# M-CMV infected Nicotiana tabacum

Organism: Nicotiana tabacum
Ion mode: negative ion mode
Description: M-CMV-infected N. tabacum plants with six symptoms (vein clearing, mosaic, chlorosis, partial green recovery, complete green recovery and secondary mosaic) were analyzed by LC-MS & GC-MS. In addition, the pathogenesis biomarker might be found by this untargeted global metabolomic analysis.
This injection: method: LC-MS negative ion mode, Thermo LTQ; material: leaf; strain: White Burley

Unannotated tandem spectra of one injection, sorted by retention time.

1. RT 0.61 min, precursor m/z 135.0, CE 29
data = [(115.9, 677), (134.8, 1000)]

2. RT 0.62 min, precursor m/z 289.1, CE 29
data = [(215.0, 42), (227.9, 324), (228.9, 1000), (230.0, 61), (252.9, 61), (269.9, 50), (270.9, 126), (288.8, 56)]

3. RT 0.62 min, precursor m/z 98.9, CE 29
data = [(54.7, 19), (98.6, 1000)]

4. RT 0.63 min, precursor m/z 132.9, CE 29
data = [(86.9, 7), (87.9, 9), (114.7, 245), (132.8, 1000)]

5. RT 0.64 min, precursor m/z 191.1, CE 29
data = [(58.8, 36), (70.8, 55), (84.9, 733), (86.9, 166), (92.7, 466), (98.8, 44), (108.7, 203), (110.7, 355), (126.8, 1000), (127.9, 50), (128.9, 202), (144.8, 39), (147.0, 312), (152.8, 48), (155.0, 108), (170.9, 233), (172.8, 918), (174.0, 58), (190.9, 883)]

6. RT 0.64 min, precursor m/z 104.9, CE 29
data = [(61.0, 1), (73.9, 1), (104.8, 1000)]

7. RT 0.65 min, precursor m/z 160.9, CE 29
data = [(116.7, 1000)]

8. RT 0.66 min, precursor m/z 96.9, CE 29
data = [(52.9, 17), (96.8, 1000)]

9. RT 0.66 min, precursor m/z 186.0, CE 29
data = [(88.9, 60), (89.9, 70), (90.9, 197), (91.8, 277), (92.9, 242), (93.8, 35), (104.0, 39), (109.8, 37), (110.8, 44), (111.7, 35), (116.0, 189), (117.0, 159), (121.9, 128), (122.9, 135), (123.9, 612), (124.9, 69), (135.1, 109), (135.9, 81), (145.9, 102), (147.0, 482), (148.1, 563), (149.0, 168), (153.9, 56), (154.9, 88), (156.0, 38), (166.0, 322), (167.0, 1000), (167.9, 580)]

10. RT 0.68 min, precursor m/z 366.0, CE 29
data = [(112.7, 43), (142.9, 41), (160.9, 53), (178.9, 1000), (185.3, 133), (186.0, 271), (276.1, 113), (305.9, 36)]

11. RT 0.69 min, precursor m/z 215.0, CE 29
data = [(161.0, 34), (178.9, 1000)]

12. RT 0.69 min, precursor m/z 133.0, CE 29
data = [(114.8, 226), (132.8, 1000)]
